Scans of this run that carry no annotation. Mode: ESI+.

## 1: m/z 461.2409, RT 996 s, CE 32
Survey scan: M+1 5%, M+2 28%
194.980/100,150.990/43,166.985/29,415.235/22,148.974/16,233.033/14,247.048/12,341.201/12,341.307/10,173.011/9,237.114/9,158.995/8,116.948/7,170.995/7,134.959/7,359.212/6,189.006/5,174.990/5,181.052/5,195.065/5,185.013/5,231.015/4,219.017/4,245.032/4,156.980/4,187.028/4,203.023/4,167.037/3

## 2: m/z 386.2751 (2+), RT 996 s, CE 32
431.245/100,239.022/70,57.070/52,95.086/48,339.199/47,164.985/45,71.086/44,85.101/34,109.101/28,253.146/26,81.070/26,487.275/23,146.974/22,357.211/21,238.026/18,221.011/17,83.085/17,97.101/16,413.236/16,432.249/16,337.181/14,67.054/13,123.117/13,267.266/13,505.277/12,430.251/11,338.201/11,341.307/11,111.117/10,191.002/9,252.648/8,69.070/7,335.169/7,253.649/7,137.133/7,254.145/6

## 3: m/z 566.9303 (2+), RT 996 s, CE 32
387.276/100,387.776/77,254.145/73,241.022/59,254.645/48,388.275/42,434.246/34,433.247/31,95.086/30,242.020/30,85.101/21,267.269/20,81.070/19,109.102/19,208.996/19,507.284/19,255.144/18,490.273/18,97.101/18,508.283/17,342.198/14,243.018/13,123.117/13,489.272/12,416.236/11,341.305/11,435.244/11,415.231/10,83.085/9,111.117/8,509.280/7,137.133/6,491.267/6,360.207/5,167.984/5,341.202/5

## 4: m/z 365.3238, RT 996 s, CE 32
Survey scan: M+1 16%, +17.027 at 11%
365.326/100,99.063/11,336.931/5,218.868/3,81.052/2,291.286/2,220.884/2,202.874/1,318.923/1,63.042/1,337.932/1

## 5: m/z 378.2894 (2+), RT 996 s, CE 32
112.028/100,378.287/84,245.159/66,223.049/19,131.002/15,341.237/12,323.226/10,332.174/10,245.660/9,57.070/8,415.269/7,71.086/7,350.170/6,314.161/5,349.401/5,103.022/4,149.012/4,112.529/4,85.100/4,349.903/4,95.085/4,350.403/3,109.100/3

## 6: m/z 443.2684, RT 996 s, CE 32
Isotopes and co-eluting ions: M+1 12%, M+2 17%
341.237/100,323.226/66,443.275/19,397.262/15,355.257/8,359.247/7,131.002/4

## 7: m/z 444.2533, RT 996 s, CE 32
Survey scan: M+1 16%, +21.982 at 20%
342.240/100,324.229/66,72.937/42,55.935/41,90.948/31,113.977/24,102.948/23,71.930/22,128.964/22,341.238/22,398.268/19,323.228/18,133.967/15,151.977/15,115.956/14,412.233/14,80.948/13,336.180/13,129.972/13,89.940/11,142.980/11,356.209/10,131.988/9,370.181/9,118.944/9,105.936/8,127.992/8,256.076/8,266.103/8,242.059/8,56.943/7,146.974/7,144.959/7,165.970/7,116.963/7,198.039/6

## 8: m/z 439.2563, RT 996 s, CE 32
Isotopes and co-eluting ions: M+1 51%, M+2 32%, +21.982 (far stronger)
80.948/100,184.074/3

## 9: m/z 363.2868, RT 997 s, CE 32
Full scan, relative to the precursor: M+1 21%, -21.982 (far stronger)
363.287/100,189.006/3,334.940/1,265.070/1,149.022/1,80.947/1,216.873/1,174.990/1,225.041/1,82.945/1,203.023/1,140.987/1,215.023/1

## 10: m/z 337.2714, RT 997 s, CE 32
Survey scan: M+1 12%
337.273/100,218.868/22,220.884/16,202.873/14,290.965/13,308.977/13,219.871/6,234.900/4,242.906/4,308.903/4,203.879/3,67.935/3,201.865/3,216.890/3,258.865/3,230.869/3,80.948/3,322.925/3,208.884/3,309.980/2,51.940/2,335.174/2,190.874/2,184.865/2,272.952/2,221.888/2,291.961/2,84.937/2,326.978/2,320.957/2,232.884/1,276.874/1,56.896/1,200.859/1,96.936/1,235.894/1

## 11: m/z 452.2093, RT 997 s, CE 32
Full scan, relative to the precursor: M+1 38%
185.949/100,184.951/30,167.983/17,80.948/9,257.928/5

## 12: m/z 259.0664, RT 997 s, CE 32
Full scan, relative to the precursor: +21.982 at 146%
245.051/100,215.040/95,185.029/31,197.030/13,219.878/11,218.870/10,80.948/10,82.945/10,227.048/9,167.020/7,201.025/7,201.868/6,231.037/6,183.016/5,213.027/5,215.087/5,245.108/5,170.119/4,67.935/4

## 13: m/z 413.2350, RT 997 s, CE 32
301.141/100,189.017/32,357.208/21,171.005/14,146.972/11,91.054/10,80.948/10,339.203/9,337.178/5,72.937/4

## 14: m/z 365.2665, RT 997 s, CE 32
336.932/100,218.868/59,202.873/29,220.884/26,318.925/20,337.931/16,80.948/12,219.871/8,227.038/8,200.858/7,191.004/7,203.052/6,203.877/5,350.946/5,99.064/5,217.033/4,138.055/4

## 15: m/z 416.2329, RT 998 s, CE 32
91.054/100,360.203/97,80.948/47,378.211/46,302.776/38,233.783/35,170.091/35

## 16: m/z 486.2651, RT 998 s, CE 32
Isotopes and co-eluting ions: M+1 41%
313.956/100,80.948/90,282.944/37,199.889/37,123.084/35,295.131/32,77.959/32

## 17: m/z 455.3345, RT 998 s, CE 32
455.331/100,80.948/11,203.879/8,411.859/7,218.869/5,184.078/5

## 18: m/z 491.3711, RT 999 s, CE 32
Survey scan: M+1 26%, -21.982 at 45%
491.377/100,211.129/9,80.947/9,351.924/4,448.279/4

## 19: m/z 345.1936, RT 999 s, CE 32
296.953/100,278.942/49,314.963/45,202.873/43,220.885/24,218.866/18,290.963/16,308.973/14,297.956/13,310.967/12,284.936/11,260.934/10,194.999/9,316.960/9,298.949/8,279.946/8,302.943/8,127.956/7,266.922/7,80.948/7,191.005/7,203.878/7,173.010/6,331.178/6,189.005/6,144.995/5,272.953/5,184.865/5,332.976/5,209.017/5,174.991/5,84.937/5,145.969/5,201.863/5,213.907/5,328.985/5

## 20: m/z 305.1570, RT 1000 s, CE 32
305.159/100,220.884/40,218.868/30,202.873/22,219.875/10,290.962/10,201.866/10,67.935/9,203.880/8,234.900/6,51.940/6,242.904/5,216.889/4,221.886/3,230.868/3,232.884/3,84.938/3,217.861/3,102.948/2,272.954/2,236.880/2,204.883/1,202.830/1,248.879/1,185.872/1,184.863/1

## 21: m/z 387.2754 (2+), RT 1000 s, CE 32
57.070/100,71.086/95,433.246/89,95.086/75,341.304/62,85.101/57,241.022/53,434.245/52,109.101/46,81.070/46,97.101/37,415.235/34,489.274/32,83.086/31,166.985/31,208.996/29,254.144/27,123.117/26,67.054/24,69.070/21,490.271/20,507.284/20,342.201/19,416.234/18,432.250/18,111.117/18,267.268/18,242.021/17,173.011/14,233.033/14,223.011/13,247.048/13,167.982/13,342.309/12,148.975/12,341.205/12

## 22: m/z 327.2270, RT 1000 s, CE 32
137.024/100,215.070/81,105.034/29,98.984/20,249.148/7,174.993/5

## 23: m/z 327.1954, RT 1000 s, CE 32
327.199/100,137.023/67,215.070/51,98.984/23,105.034/20,174.992/6,249.145/3,80.947/2

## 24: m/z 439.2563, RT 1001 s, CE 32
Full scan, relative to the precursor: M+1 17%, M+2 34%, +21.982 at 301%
80.948/100

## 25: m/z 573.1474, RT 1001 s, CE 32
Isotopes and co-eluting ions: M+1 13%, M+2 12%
573.146/100,264.267/10,95.085/5,341.300/5,81.070/5,250.254/5,67.055/4,270.990/4,543.161/4

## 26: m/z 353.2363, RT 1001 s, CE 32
321.209/100,339.220/65,324.945/33,306.939/15,220.878/14,80.948/12,202.877/11,148.846/10

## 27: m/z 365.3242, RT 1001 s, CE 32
365.324/100,99.063/8,81.052/1,347.313/1,291.287/1,336.931/1,63.042/1,218.868/1

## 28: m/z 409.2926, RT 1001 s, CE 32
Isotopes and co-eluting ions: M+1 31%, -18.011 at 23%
409.295/100,51.940/24,69.070/16,83.929/13,67.935/12,119.950/11

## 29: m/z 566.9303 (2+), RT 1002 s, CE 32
341.304/100,433.246/47,95.085/40,434.245/37,387.276/36,342.197/34,267.268/32,507.284/30,415.234/30,416.234/29,109.101/24,85.101/22,254.145/22,81.070/21,97.101/21,387.777/21,342.307/20,241.022/19,489.272/19,508.286/17,388.275/17,83.086/15,490.270/15,123.117/15,435.243/14,341.200/12,111.117/12,417.235/10,509.281/9,254.646/9,137.132/9,208.995/9,360.208/8,166.986/8,491.275/7,242.020/7

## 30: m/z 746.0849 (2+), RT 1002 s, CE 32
387.276/100,341.305/98,387.776/52,267.268/36,433.246/35,507.282/27,388.275/26,342.198/24,434.245/24,415.236/22,416.235/21,109.101/17,342.308/17,254.145/16,241.022/15,489.272/15,508.281/13,123.117/11,490.271/11,774.543/9,756.515/9,773.552/8,341.206/7,111.117/7,435.245/7,137.133/7,681.495/6,682.489/6,254.645/6,360.207/6,173.011/5,339.198/5,208.996/5,417.232/5,285.281/5,268.273/5

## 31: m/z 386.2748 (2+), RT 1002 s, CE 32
431.246/100,339.199/49,57.070/47,164.985/45,71.086/41,357.209/40,95.086/40,341.305/36,85.101/29,413.236/24,109.101/23,430.249/23,239.021/22,487.272/21,81.070/20,338.201/20,97.102/18,221.011/18,146.974/17,432.247/16,337.183/15,83.085/15,238.025/13,356.212/12,67.054/11,123.116/10,111.117/10,69.070/9,505.284/8,335.164/8,340.198/8,163.988/8,55.055/7,253.147/7,203.001/7,267.269/7

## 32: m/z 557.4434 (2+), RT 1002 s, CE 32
378.289/100,378.791/32,245.159/19,323.226/12,112.028/10,341.232/8,131.002/8,223.049/7,415.272/6

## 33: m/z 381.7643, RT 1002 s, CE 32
302.817/100,82.929/77,124.850/75

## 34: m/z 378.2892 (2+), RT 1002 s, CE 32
378.287/100,245.159/43,112.028/27,341.233/21,323.226/19,131.002/16,223.049/14,57.070/11,71.086/11,415.273/11,149.012/8,245.660/7,85.101/7,95.085/7,343.313/6,350.157/4,109.101/4,81.070/3,83.085/3,97.101/3,342.231/3,324.227/2,341.307/2,67.054/2,342.310/2,123.117/2,208.139/2,199.135/2,289.104/2,355.249/2,397.258/2,103.023/1,349.146/1,111.116/1,112.529/1,268.268/1

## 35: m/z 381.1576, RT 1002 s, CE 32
95.317/100,74.942/44

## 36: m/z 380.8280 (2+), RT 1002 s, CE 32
95.331/100,95.317/86,113.956/55,434.486/51

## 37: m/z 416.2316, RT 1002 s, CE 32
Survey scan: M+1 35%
360.207/100,342.197/71,378.218/37,149.972/36,416.230/26,368.212/23,190.004/19,374.223/18,186.010/15,386.225/15,340.181/13,171.993/12,338.163/12,155.961/10,135.957/10,182.051/10,204.020/10,167.983/9,200.025/9,238.114/8,175.989/7,168.034/7,196.068/6,189.007/6,154.020/6,147.957/5,214.040/5,174.990/5,169.978/5,224.098/5,226.041/4,336.153/4,173.011/4,240.058/4,210.085/4,129.983/4

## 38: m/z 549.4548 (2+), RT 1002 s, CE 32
370.301/100,399.296/65,370.803/45,237.170/27,207.071/19,400.298/13,104.040/10,95.085/10,341.304/10,109.102/6,343.268/6,237.671/6,85.101/5,83.086/5,81.070/5,159.051/4,455.316/4,97.101/4,133.035/3,184.075/3,361.282/3

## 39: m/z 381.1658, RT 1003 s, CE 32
95.318/100,117.871/66,51.037/51

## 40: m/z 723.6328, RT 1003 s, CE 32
365.323/100,365.429/4,99.063/4,302.765/3,302.834/3

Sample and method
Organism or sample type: Homo sapiens
Mass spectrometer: Thermo Q Exactive HF-X Orbitrap
Clinical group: low semen quality
Birth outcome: Live birth
Material: seminal plasma
Run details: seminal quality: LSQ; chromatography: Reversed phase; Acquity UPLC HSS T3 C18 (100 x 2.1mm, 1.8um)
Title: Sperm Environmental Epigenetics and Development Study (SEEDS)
